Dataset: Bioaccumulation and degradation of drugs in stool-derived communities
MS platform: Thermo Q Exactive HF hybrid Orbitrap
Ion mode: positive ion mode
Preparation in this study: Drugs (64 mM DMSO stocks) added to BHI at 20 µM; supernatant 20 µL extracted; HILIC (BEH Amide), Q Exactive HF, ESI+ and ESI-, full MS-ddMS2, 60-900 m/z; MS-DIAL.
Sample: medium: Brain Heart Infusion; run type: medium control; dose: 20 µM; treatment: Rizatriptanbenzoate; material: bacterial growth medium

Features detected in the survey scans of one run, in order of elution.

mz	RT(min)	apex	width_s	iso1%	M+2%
452.183	0.54	2.0e6	2	-	-
231.116	0.54	1.8e6	7	-	-
112.076	0.54	1.7e6	4	-	-
230.139	0.54	1.5e6	4	-	-
342.239	0.54	1.2e6	2	-	-
243.170	0.54	1.0e6	3	-	-
171.113	0.54	8.7e5	2	-	-
299.160	0.54	7.7e5	3	-	-
300.134	0.54	7.6e5	3	-	-
343.223	0.54	7.3e5	2	-	-
206.129	0.54	7.3e5	6	-	-
279.170	0.54	6.8e5	2	-	-
475.259	0.54	6.8e5	2	-	-
384.213	0.55	4.7e6	4	21	-
152.034	0.55	2.1e6	2	-	-
97.040	0.55	2.0e6	4	-	-
169.061	0.55	1.8e6	2	-	-
410.229	0.55	6.0e5	3	-	-
116.082	0.55	5.9e5	2	-	-
213.124	0.55	5.7e5	3	-	-
329.207	0.55	4.9e5	2	-	-
222.112	0.55	4.2e5	2	-	-
468.157	0.55	3.8e5	2	-	-
361.048	0.55	4.7e6	2	-	-
319.186	0.55	2.3e6	5	-	-
167.082	0.55	1.9e6	2	-	-
301.212	0.55	1.5e6	2	-	-
398.265	0.55	7.1e5	2	-	-
275.160	0.55	7.1e5	2	-	-
402.075	0.55	7.0e5	2	-	-
245.150	0.55	4.4e5	2	-	-
277.155	0.55	3.7e5	4	-	-
128.514	0.56	4.2e6	1	-	-
217.977	0.56	2.7e6	3	-	-
196.957	0.56	2.5e6	3	-	-
453.307	0.56	1.4e6	3	-	-
199.144	0.56	1.4e6	2	-	-
135.500	0.57	4.4e6	2	-	-
126.494	0.57	3.8e6	1	-	-
147.007	0.57	2.7e6	3	-	-
134.956	0.57	1.4e6	2	-	-
180.942	0.57	7.6e5	1	-	-
324.876	0.57	1.7e6	1	-	-
145.986	0.58	4.8e6	4	-	-
178.090	0.58	4.2e6	3	-	-
157.026	0.58	4.2e6	4	-	-
175.983	0.58	2.2e6	4	-	-
212.092	0.58	2.0e6	4	-	-
83.017	0.58	2.0e6	4	-	-
135.055	0.58	1.2e6	3	-	-
65.994	0.58	2.5e6	8	-	-
255.963	0.58	2.2e6	7	-	-
100.073	0.58	1.7e6	3	-	-
402.890	0.59	3.2e6	4	-	-
158.063	0.59	2.4e6	6	-	-
143.990	0.59	1.8e6	3	-	-
257.963	0.60	3.6e6	4	-	-
373.007	0.60	3.0e6	2	-	-
260.956	0.60	2.2e6	5	-	-
165.501	0.60	1.8e6	3	-	-
81.004	0.61	2.6e6	5	-	-
246.931	0.61	2.1e6	4	-	-
182.081	0.61	1.4e6	6	-	-
63.007	0.61	2.3e6	7	-	-
161.027	0.61	2.1e6	6	-	-
254.965	0.62	4.4e6	7	-	-
154.086	0.63	4.2e6	8	-	-
62.991	0.63	3.2e6	7	-	-
274.184	0.63	1.7e6	5	-	-
146.060	0.64	4.3e6	2	-	-
124.076	0.64	4.3e6	6	-	-
305.171	0.64	3.2e6	8	-	-
115.050	0.64	2.9e6	4	-	-
221.973	0.64	2.8e6	5	-	-
273.181	0.64	1.9e6	10	-	-
162.077	0.65	3.0e6	4	-	-
168.102	0.65	2.1e6	4	-	-
365.903	0.65	1.9e6	5	-	-
259.165	0.65	1.6e6	11	-	-
62.019	0.65	3.6e6	8	-	-
160.097	0.65	3.2e6	2	-	-
336.167	0.65	2.0e6	3	-	-
104.071	0.65	1.4e6	7	-	-
204.123	0.66	2.9e6	4	-	-
339.138	0.67	3.6e6	4	-	-
186.076	0.67	1.5e6	4	-	-
275.160	0.67	1.1e6	3	-	-
301.118	0.68	1.6e6	3	-	-
108.045	0.68	1.4e6	4	-	-
126.494	0.68	1.3e6	3	-	-
138.091	0.68	3.6e6	9	-	-
217.977	0.68	1.6e6	9	-	-
188.092	0.68	1.6e6	4	-	-
421.245	0.68	1.1e6	4	-	-
176.951	0.68	9.8e5	4	-	-
239.139	0.68	8.3e5	7	-	-
175.983	0.69	1.9e6	7	-	-
370.234	0.69	1.2e6	7	-	-
149.071	0.70	3.1e6	6	-	-
220.976	0.70	1.8e6	3	-	-
